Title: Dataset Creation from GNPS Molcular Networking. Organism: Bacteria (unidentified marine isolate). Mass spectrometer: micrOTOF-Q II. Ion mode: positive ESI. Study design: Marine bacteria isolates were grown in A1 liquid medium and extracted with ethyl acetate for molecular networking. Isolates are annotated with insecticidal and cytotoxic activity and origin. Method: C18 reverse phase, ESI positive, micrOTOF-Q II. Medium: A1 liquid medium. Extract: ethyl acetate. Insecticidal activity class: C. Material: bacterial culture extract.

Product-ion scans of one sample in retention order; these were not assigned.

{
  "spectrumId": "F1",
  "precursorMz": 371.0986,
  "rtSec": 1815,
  "mz_values": [97.097, 101.062, 106.082, 212.003, 284.193, 295.220, 297.155, 300.265, 311.300, 323.220, 324.324, 327.187, 327.262, 352.243, 354.320, 368.419, 369.286, 369.414],
  "intensity_values": [14, 11, 19, 9, 9, 9, 10, 10, 10, 11, 20, 8, 10, 9, 9, 39, 83, 100]
}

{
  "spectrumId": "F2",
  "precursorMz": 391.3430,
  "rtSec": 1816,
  "mz_values": [102.063, 105.070, 109.051, 109.103, 149.050, 234.026, 247.803, 263.233, 269.246, 297.236, 318.217, 333.197, 352.714, 359.202, 364.131, 371.219, 377.213, 389.293],
  "intensity_values": [37, 100, 36, 45, 38, 48, 54, 47, 71, 41, 47, 42, 43, 40, 52, 40, 67, 60]
}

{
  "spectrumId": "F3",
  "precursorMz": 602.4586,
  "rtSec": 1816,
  "mz_values": [91.050, 267.164, 269.188, 305.243, 335.264, 345.273, 357.139, 387.240, 393.286, 402.254, 411.357, 415.252, 585.442, 586.327, 590.349, 599.423, 600.427, 602.464],
  "intensity_values": [13, 14, 18, 23, 20, 18, 23, 13, 15, 20, 20, 25, 31, 16, 16, 65, 100, 62]
}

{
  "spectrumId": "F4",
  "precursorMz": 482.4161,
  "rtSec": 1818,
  "mz_values": [91.052, 101.068, 109.110, 119.092, 121.096, 139.070, 239.190, 254.242, 255.238, 274.242, 283.169, 334.301, 431.363, 465.382, 466.500, 479.354, 480.364, 480.528],
  "intensity_values": [12, 27, 13, 16, 30, 15, 12, 20, 18, 13, 23, 14, 14, 19, 14, 21, 81, 100]
}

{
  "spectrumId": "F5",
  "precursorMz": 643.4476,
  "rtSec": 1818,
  "mz_values": [109.101, 133.080, 283.259, 284.271, 291.240, 301.270, 309.276, 310.278, 311.186, 311.279, 355.205, 437.327, 459.272, 625.479, 629.484, 640.587, 641.432, 641.579],
  "intensity_values": [6, 5, 48, 15, 9, 6, 100, 26, 5, 9, 9, 5, 6, 4, 11, 50, 8, 46]
}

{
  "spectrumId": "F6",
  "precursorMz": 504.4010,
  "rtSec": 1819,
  "mz_values": [130.154, 132.047, 149.101, 279.200, 307.210, 322.228, 357.160, 433.320, 439.418, 461.348, 486.392, 488.279, 489.440, 501.362, 502.203, 502.371, 502.551, 504.401],
  "intensity_values": [1, 1, 1, 2, 1, 1, 1, 1, 1, 1, 1, 1, 1, 1, 1, 1, 1, 100]
}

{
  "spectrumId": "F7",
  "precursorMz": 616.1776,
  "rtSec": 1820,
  "mz_values": [285.019, 286.016, 287.010, 299.059, 300.063, 301.059, 302.059, 355.070, 356.070, 357.069, 358.068, 359.065, 360.065, 418.032, 419.031, 581.120, 613.181, 614.179],
  "intensity_values": [9, 8, 13, 10, 12, 25, 10, 28, 42, 100, 78, 52, 13, 10, 8, 9, 23, 28]
}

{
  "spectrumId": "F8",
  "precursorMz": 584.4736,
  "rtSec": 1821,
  "mz_values": [101.068, 117.085, 133.083, 285.281, 286.281, 327.200, 329.306, 357.145, 371.223, 372.237, 500.184, 523.414, 567.445, 568.448, 569.463, 581.461, 582.471, 584.475],
  "intensity_values": [10, 7, 8, 21, 4, 9, 14, 7, 49, 11, 4, 7, 100, 41, 8, 9, 7, 48]
}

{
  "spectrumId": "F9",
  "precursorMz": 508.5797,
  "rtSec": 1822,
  "mz_values": [102.119, 108.041, 130.155, 133.094, 249.128, 270.307, 271.306, 284.328, 298.363, 317.176, 327.216, 366.141, 451.127, 467.308, 471.348, 506.001, 506.410, 508.578],
  "intensity_values": [1, 1, 1, 1, 1, 2, 1, 2, 2, 1, 1, 1, 1, 1, 1, 1, 15, 100]
}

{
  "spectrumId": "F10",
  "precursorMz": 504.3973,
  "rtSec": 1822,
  "mz_values": [101.065, 109.092, 119.082, 148.028, 263.167, 279.193, 281.236, 301.144, 312.170, 455.358, 465.307, 469.355, 471.353, 485.354, 501.359, 501.752, 502.437, 504.399],
  "intensity_values": [1, 1, 1, 1, 1, 2, 1, 1, 1, 1, 1, 1, 1, 1, 1, 1, 2, 100]
}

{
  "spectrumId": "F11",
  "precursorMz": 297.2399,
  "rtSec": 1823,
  "mz_values": [94.067, 97.068, 109.102, 111.073, 113.104, 156.081, 166.089, 267.119, 272.968, 282.238, 283.034],
  "intensity_values": [30, 98, 92, 100, 14, 62, 96, 86, 16, 80, 64]
}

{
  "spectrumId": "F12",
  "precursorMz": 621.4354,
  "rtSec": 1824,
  "mz_values": [109.099, 283.169, 291.256, 309.278, 310.282, 353.210, 357.137, 483.340, 485.398, 505.318, 506.329, 539.392, 557.418, 589.437, 619.452],
  "intensity_values": [4, 3, 3, 100, 21, 4, 4, 3, 4, 18, 7, 4, 15, 3, 7]
}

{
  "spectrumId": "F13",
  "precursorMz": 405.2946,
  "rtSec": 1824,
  "mz_values": [111.113, 119.095, 156.090, 270.038, 277.183, 288.089, 299.256, 306.123, 315.295, 332.251, 333.263, 371.261, 372.177, 375.150, 387.273, 391.307, 403.272, 405.295],
  "intensity_values": [1, 1, 1, 3, 1, 2, 2, 1, 1, 1, 1, 1, 1, 1, 1, 1, 1, 100]
}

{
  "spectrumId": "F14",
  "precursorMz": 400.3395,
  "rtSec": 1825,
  "mz_values": [91.051, 94.068, 105.067, 107.082, 109.104, 113.093, 117.067, 121.099, 139.104, 157.097, 272.085, 277.216, 278.218, 295.227, 296.235, 357.135, 365.314, 398.343],
  "intensity_values": [19, 12, 19, 18, 14, 13, 15, 28, 16, 11, 19, 100, 34, 45, 21, 37, 13, 36]
}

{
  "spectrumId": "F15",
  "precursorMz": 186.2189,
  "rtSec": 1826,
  "mz_values": [101.850, 103.053, 115.089, 130.160, 166.820],
  "intensity_values": [8, 100, 38, 58, 8]
}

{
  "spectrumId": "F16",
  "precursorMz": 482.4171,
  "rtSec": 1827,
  "mz_values": [91.059, 93.063, 95.080, 97.095, 107.081, 109.097, 111.079, 119.081, 121.101, 125.095, 254.250, 255.250, 272.258, 283.169, 319.187, 479.368, 480.371, 480.520],
  "intensity_values": [10, 11, 27, 10, 11, 42, 16, 10, 11, 22, 74, 12, 19, 24, 10, 22, 100, 24]
}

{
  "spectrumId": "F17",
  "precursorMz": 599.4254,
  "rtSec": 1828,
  "mz_values": [107.090, 305.242, 309.277, 310.280, 311.185, 335.291, 345.256, 353.321, 357.144, 415.263, 463.367, 597.398, 599.424],
  "intensity_values": [3, 7, 100, 24, 3, 3, 3, 3, 6, 4, 3, 13, 54]
}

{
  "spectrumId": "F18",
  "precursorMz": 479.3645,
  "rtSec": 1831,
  "mz_values": [97.062, 101.068, 109.122, 254.247, 256.297, 257.195, 274.156, 283.181, 315.293, 393.208, 415.254, 419.160, 420.379, 431.259, 439.135, 465.367, 477.378, 479.367],
  "intensity_values": [4, 3, 4, 4, 2, 4, 3, 6, 2, 2, 3, 3, 3, 2, 5, 2, 7, 100]
}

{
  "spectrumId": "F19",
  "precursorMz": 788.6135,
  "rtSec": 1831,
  "mz_values": [99.076, 247.201, 261.278, 291.220, 336.127, 338.251, 347.278, 404.316, 445.351, 461.353, 479.369, 603.543, 748.660, 771.603, 772.572, 773.528, 782.042, 788.603],
  "intensity_values": [8, 10, 9, 10, 10, 9, 19, 9, 8, 8, 8, 21, 8, 13, 10, 12, 9, 100]
}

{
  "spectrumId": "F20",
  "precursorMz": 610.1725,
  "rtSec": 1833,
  "mz_values": [147.065, 149.044, 167.056, 267.000, 281.051, 285.010, 299.062, 355.070, 356.070, 357.068, 371.100, 373.083, 400.983, 415.036, 418.995, 489.054, 577.124, 578.126],
  "intensity_values": [5, 15, 14, 7, 14, 6, 11, 100, 41, 24, 7, 5, 5, 11, 6, 9, 8, 5]
}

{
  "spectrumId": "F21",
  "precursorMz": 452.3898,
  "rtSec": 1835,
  "mz_values": [103.139, 111.111, 133.087, 285.277, 286.266, 309.165, 327.092, 329.308, 339.188, 391.334, 413.286, 432.315, 435.365, 436.369, 437.375, 450.414],
  "intensity_values": [4, 4, 15, 7, 5, 3, 4, 7, 5, 16, 4, 3, 100, 25, 9, 4]
}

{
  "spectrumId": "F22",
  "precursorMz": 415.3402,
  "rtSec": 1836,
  "mz_values": [105.063, 106.064, 113.098, 184.852, 261.139, 271.144, 277.222, 293.197, 295.229, 296.223, 302.094, 316.166, 365.306, 373.246, 379.316, 399.269, 401.319, 413.330],
  "intensity_values": [11, 10, 11, 10, 10, 22, 24, 10, 68, 12, 36, 15, 14, 11, 24, 10, 10, 100]
}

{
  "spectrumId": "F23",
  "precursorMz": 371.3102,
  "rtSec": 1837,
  "mz_values": [107.090, 111.043, 121.060, 135.109, 244.105, 297.239, 298.246, 317.238, 324.318, 329.181, 329.260, 333.135, 351.203, 352.699, 359.230, 365.051, 369.295, 369.416],
  "intensity_values": [7, 7, 9, 8, 8, 42, 8, 8, 10, 13, 8, 9, 8, 7, 7, 8, 100, 95]
}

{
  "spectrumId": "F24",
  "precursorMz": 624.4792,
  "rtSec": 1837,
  "mz_values": [107.080, 356.071, 411.366, 447.370, 503.379, 521.401, 522.391, 539.402, 540.402, 557.418, 558.421, 559.425, 571.439, 575.424, 576.430, 589.447, 609.432, 624.472],
  "intensity_values": [9, 6, 9, 8, 13, 13, 9, 30, 17, 100, 29, 9, 18, 13, 8, 20, 10, 12]
}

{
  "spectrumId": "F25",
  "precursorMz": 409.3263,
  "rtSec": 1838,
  "mz_values": [133.081, 285.303, 347.310, 391.339, 392.339, 393.353, 409.326],
  "intensity_values": [2, 1, 1, 13, 4, 1, 100]
}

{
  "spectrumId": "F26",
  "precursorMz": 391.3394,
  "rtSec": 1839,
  "mz_values": [96.086, 105.066, 106.068, 109.090, 111.037, 125.127, 129.090, 133.084, 139.145, 149.019, 255.106, 271.233, 275.091, 277.109, 298.241, 320.159, 331.346, 389.284],
  "intensity_values": [5, 100, 5, 4, 6, 6, 5, 4, 4, 4, 4, 11, 4, 4, 15, 5, 4, 15]
}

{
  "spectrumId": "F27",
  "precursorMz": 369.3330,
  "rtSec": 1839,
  "mz_values": [101.067, 105.069, 119.081, 142.079, 173.931, 245.218, 253.255, 281.248, 286.074, 297.247, 299.249, 309.088, 324.303, 333.279, 335.288, 344.995, 358.114, 367.242],
  "intensity_values": [45, 60, 33, 46, 34, 48, 42, 73, 33, 45, 100, 31, 34, 45, 51, 38, 35, 33]
}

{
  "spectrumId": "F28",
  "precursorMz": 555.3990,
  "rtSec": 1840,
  "mz_values": [109.100, 265.248, 291.229, 309.277, 310.279, 371.231, 528.331, 540.413, 553.392],
  "intensity_values": [3, 3, 5, 100, 30, 4, 5, 3, 4]
}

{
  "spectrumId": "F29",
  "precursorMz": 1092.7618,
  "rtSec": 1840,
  "mz_values": [133.083, 309.277, 310.280, 409.336, 424.293, 706.509, 1092.760],
  "intensity_values": [8, 100, 21, 4, 3, 3, 86]
}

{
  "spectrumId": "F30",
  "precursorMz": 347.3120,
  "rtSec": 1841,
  "mz_values": [91.054, 100.066, 116.048, 172.127, 261.291, 262.964, 274.106, 290.187, 293.234, 298.259, 307.275, 311.229, 317.184, 319.106, 328.248, 329.290, 330.199, 345.273],
  "intensity_values": [40, 39, 69, 24, 14, 25, 54, 54, 17, 26, 79, 46, 40, 27, 100, 68, 35, 42]
}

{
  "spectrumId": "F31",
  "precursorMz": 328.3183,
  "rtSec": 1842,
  "mz_values": [95.081, 98.092, 98.974, 115.056, 190.912, 220.816, 221.122, 283.204, 285.229, 286.078, 293.300, 294.210, 310.298, 311.301, 312.306, 312.866, 326.380, 328.323],
  "intensity_values": [24, 13, 13, 10, 12, 5, 8, 8, 7, 9, 7, 8, 21, 100, 9, 6, 17, 31]
}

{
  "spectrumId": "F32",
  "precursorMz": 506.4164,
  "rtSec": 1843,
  "mz_values": [96.049, 121.099, 130.159, 270.310, 276.220, 279.195, 284.329, 290.237, 298.351, 301.159, 325.254, 337.235, 381.207, 435.307, 456.349, 491.442, 504.405, 506.417],
  "intensity_values": [1, 1, 2, 3, 1, 1, 2, 2, 6, 1, 2, 1, 2, 1, 1, 1, 26, 100]
}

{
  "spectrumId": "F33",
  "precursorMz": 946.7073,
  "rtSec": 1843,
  "mz_values": [115.078, 133.089, 139.063, 270.708, 295.234, 343.136, 382.259, 387.161, 409.296, 423.307, 457.286, 475.279, 486.417, 493.125, 505.396, 621.549, 707.478, 781.438],
  "intensity_values": [56, 41, 48, 43, 39, 46, 38, 48, 76, 100, 54, 38, 43, 40, 51, 72, 46, 59]
}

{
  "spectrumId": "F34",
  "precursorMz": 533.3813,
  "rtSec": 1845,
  "mz_values": [104.997, 109.109, 121.091, 133.086, 309.278, 310.283, 347.253, 353.314, 517.227, 531.416],
  "intensity_values": [4, 4, 3, 3, 100, 17, 3, 3, 3, 7]
}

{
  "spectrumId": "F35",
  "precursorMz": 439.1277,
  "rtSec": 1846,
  "mz_values": [271.228, 324.089, 325.086, 357.144, 388.299, 401.157, 405.304, 437.317, 439.128],
  "intensity_values": [4, 22, 4, 20, 3, 3, 3, 100, 14]
}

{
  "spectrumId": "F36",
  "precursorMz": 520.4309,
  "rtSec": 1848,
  "mz_values": [130.154, 270.076, 270.311, 271.079, 281.211, 288.084, 298.340, 300.079, 330.133, 344.075, 374.113, 404.130, 418.257, 474.306, 475.318, 503.307, 518.371, 520.431],
  "intensity_values": [1, 5, 1, 1, 1, 8, 1, 1, 1, 1, 1, 2, 1, 2, 1, 1, 1, 100]
}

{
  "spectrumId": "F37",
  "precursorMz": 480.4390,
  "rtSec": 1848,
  "mz_values": [91.053, 106.087, 107.084, 121.099, 130.156, 131.154, 268.267, 270.033, 283.173, 292.246, 384.060, 410.315, 439.134, 440.136, 441.136, 442.141, 464.326, 478.383],
  "intensity_values": [4, 4, 5, 4, 5, 4, 4, 7, 14, 4, 12, 4, 100, 27, 51, 18, 5, 15]
}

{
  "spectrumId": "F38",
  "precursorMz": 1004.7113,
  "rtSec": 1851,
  "mz_values": [133.081, 309.280, 310.280, 311.289, 987.688, 988.678, 1004.709],
  "intensity_values": [7, 100, 34, 5, 5, 5, 76]
}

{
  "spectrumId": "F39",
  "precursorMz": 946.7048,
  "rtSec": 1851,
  "mz_values": [117.082, 283.031, 331.234, 352.306, 390.313, 401.254, 419.193, 425.173, 441.403, 480.346, 529.373, 538.584, 582.430, 699.453, 785.053, 809.438, 824.102, 888.602],
  "intensity_values": [92, 75, 81, 81, 77, 77, 100, 83, 85, 81, 90, 77, 77, 77, 77, 85, 77, 83]
}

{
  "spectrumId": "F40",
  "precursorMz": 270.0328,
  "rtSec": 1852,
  "mz_values": [84.108, 95.078, 99.075, 107.075, 109.108, 111.046, 123.024, 235.093, 258.137],
  "intensity_values": [27, 100, 94, 100, 57, 45, 43, 16, 65]
}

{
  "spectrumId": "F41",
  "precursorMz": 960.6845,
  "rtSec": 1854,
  "mz_values": [133.080, 300.238, 302.169, 309.274, 309.705, 310.286, 311.271, 312.289, 339.662, 396.409, 442.262, 491.356, 521.437, 531.352, 915.131, 944.666, 945.638, 960.676],
  "intensity_values": [4, 4, 3, 100, 3, 58, 8, 4, 5, 4, 3, 4, 4, 4, 4, 9, 7, 19]
}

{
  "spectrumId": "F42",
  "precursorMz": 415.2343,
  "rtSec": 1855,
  "mz_values": [295.228, 339.172, 340.188, 342.183, 353.154, 357.185, 368.174, 369.170, 370.171, 383.216, 384.178, 385.190, 387.206, 399.232, 400.211, 401.217, 402.226, 415.236],
  "intensity_values": [8, 9, 9, 8, 11, 15, 9, 14, 17, 12, 11, 38, 34, 11, 49, 11, 11, 100]
}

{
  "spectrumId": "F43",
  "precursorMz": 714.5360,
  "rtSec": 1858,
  "mz_values": [99.078, 283.262, 284.263, 299.256, 300.260, 317.199, 419.227, 523.464, 524.484, 525.543, 574.413, 579.436, 613.396, 659.458, 660.457, 697.517, 712.505, 714.530],
  "intensity_values": [7, 62, 11, 100, 17, 6, 10, 49, 23, 6, 10, 6, 6, 8, 6, 19, 11, 49]
}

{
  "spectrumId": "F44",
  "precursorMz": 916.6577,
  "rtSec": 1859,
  "mz_values": [107.996, 109.107, 111.114, 114.078, 131.063, 309.278, 310.275, 311.283, 335.217, 341.246, 359.169, 475.065, 489.364, 521.434, 527.340, 577.378, 733.488, 735.526],
  "intensity_values": [8, 9, 9, 8, 10, 100, 73, 8, 10, 9, 9, 8, 9, 8, 9, 9, 8, 8]
}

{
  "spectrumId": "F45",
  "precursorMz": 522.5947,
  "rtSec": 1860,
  "mz_values": [270.067, 270.316, 288.087, 298.347, 520.174, 520.430, 522.594],
  "intensity_values": [2, 4, 2, 4, 2, 43, 100]
}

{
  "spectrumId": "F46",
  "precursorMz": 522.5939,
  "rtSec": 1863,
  "mz_values": [270.077, 270.313, 288.085, 298.344, 520.181, 520.431, 522.594],
  "intensity_values": [1, 3, 1, 4, 2, 26, 100]
}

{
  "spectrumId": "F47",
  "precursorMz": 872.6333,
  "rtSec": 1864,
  "mz_values": [96.083, 133.089, 294.070, 309.278, 310.279, 311.292, 354.277, 393.486, 413.325, 442.339, 486.208, 547.449, 615.413, 616.396, 652.374, 856.611, 859.803, 866.586],
  "intensity_values": [6, 7, 6, 100, 63, 20, 6, 9, 6, 14, 6, 6, 9, 7, 8, 8, 6, 6]
}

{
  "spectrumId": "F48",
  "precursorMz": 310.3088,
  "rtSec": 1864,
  "mz_values": [135.039, 262.903, 263.907, 264.093, 280.102, 281.179, 291.186, 293.225, 295.122, 296.211, 297.053, 308.234, 308.775, 310.308],
  "intensity_values": [3, 2, 1, 1, 1, 2, 3, 4, 3, 3, 3, 8, 1, 100]
}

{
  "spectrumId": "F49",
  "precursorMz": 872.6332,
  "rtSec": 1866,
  "mz_values": [105.064, 117.105, 270.703, 309.278, 310.285, 311.290, 319.780, 339.309, 429.325, 460.206, 565.749, 577.500, 616.401, 652.333, 706.504, 790.707, 856.607, 857.616],
  "intensity_values": [5, 6, 8, 100, 61, 6, 6, 6, 7, 5, 7, 6, 8, 5, 5, 5, 22, 15]
}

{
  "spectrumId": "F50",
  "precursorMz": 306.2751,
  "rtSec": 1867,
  "mz_values": [110.075, 121.101, 150.131, 260.006, 288.231, 289.170, 290.177, 291.232, 294.114, 304.286],
  "intensity_values": [19, 26, 14, 5, 12, 26, 19, 16, 26, 100]
}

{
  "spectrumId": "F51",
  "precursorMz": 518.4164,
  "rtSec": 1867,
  "mz_values": [270.072, 270.322, 271.071, 279.191, 288.085, 289.085, 298.346, 300.084, 306.281, 330.131, 344.065, 374.127, 386.123, 404.130, 515.369, 516.303, 516.435, 518.415],
  "intensity_values": [8, 1, 2, 2, 11, 3, 2, 2, 2, 3, 3, 2, 1, 5, 1, 2, 2, 100]
}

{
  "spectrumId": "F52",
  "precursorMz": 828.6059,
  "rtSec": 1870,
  "mz_values": [309.277, 310.280, 311.305, 409.329, 423.303, 441.349, 811.588, 812.568, 813.587, 828.600],
  "intensity_values": [100, 59, 5, 4, 6, 5, 7, 23, 6, 53]
}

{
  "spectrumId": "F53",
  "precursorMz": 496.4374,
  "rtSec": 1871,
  "mz_values": [95.085, 107.088, 109.109, 114.085, 121.099, 130.039, 131.041, 268.260, 283.177, 357.140, 395.162, 455.123, 463.438, 480.438, 493.379, 494.389, 494.561, 496.431],
  "intensity_values": [10, 10, 11, 9, 13, 61, 11, 21, 11, 10, 9, 13, 8, 16, 20, 48, 100, 44]
}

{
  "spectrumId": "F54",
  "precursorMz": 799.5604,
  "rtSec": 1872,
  "mz_values": [115.073, 117.084, 133.084, 301.710, 309.190, 321.764, 327.228, 341.792, 350.773, 357.329, 379.778, 385.798, 392.749, 415.191, 554.403, 785.589, 793.524, 799.550],
  "intensity_values": [21, 25, 37, 16, 21, 15, 14, 38, 21, 26, 20, 15, 15, 31, 15, 18, 18, 100]
}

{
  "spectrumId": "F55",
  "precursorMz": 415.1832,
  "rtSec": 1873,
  "mz_values": [95.098, 100.070, 105.068, 108.073, 271.166, 277.216, 278.212, 295.235, 301.140, 302.110, 314.106, 326.183, 344.171, 357.145, 359.213, 365.303, 373.926, 413.290],
  "intensity_values": [28, 24, 24, 28, 28, 77, 35, 43, 41, 59, 31, 28, 24, 34, 24, 100, 27, 30]
}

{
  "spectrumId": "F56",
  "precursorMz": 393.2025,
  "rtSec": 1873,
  "mz_values": [103.068, 109.096, 116.051, 118.050, 119.071, 121.108, 135.111, 164.092, 172.115, 173.113, 248.817, 255.232, 256.229, 264.049, 316.237, 334.758, 348.178, 375.305],
  "intensity_values": [14, 8, 100, 13, 8, 10, 7, 7, 12, 13, 9, 28, 8, 13, 6, 6, 8, 9]
}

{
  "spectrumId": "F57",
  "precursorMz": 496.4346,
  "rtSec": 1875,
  "mz_values": [95.081, 97.067, 105.068, 107.085, 109.105, 111.130, 130.039, 240.229, 268.267, 269.255, 283.172, 352.110, 445.412, 457.124, 461.401, 480.446, 494.561, 496.436],
  "intensity_values": [24, 8, 9, 14, 18, 7, 22, 7, 40, 14, 19, 7, 14, 7, 14, 8, 100, 53]
}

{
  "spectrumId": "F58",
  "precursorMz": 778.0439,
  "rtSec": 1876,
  "mz_values": [111.066, 133.079, 265.168, 283.166, 283.309, 284.339, 299.727, 313.326, 333.189, 341.339, 369.373, 386.296, 407.302, 605.543, 606.539, 677.476, 740.427, 769.529],
  "intensity_values": [32, 49, 34, 42, 46, 60, 51, 46, 34, 100, 62, 42, 32, 44, 55, 48, 34, 50]
}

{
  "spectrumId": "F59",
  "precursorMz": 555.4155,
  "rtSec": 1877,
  "mz_values": [95.085, 107.118, 121.107, 284.248, 299.059, 308.024, 339.243, 357.069, 371.224, 403.231, 421.331, 519.313, 538.446, 539.406, 552.427, 552.616, 553.395, 553.648],
  "intensity_values": [38, 25, 24, 27, 29, 44, 28, 25, 100, 24, 27, 26, 38, 34, 36, 50, 53, 31]
}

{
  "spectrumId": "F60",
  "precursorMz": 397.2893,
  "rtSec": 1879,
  "mz_values": [97.061, 98.090, 98.987, 103.057, 105.056, 107.090, 113.108, 114.109, 116.064, 128.059, 133.075, 291.197, 299.155, 322.857, 324.328, 357.145, 395.349, 397.292],
  "intensity_values": [3, 7, 3, 4, 3, 4, 4, 3, 4, 3, 3, 8, 3, 3, 4, 12, 7, 100]
}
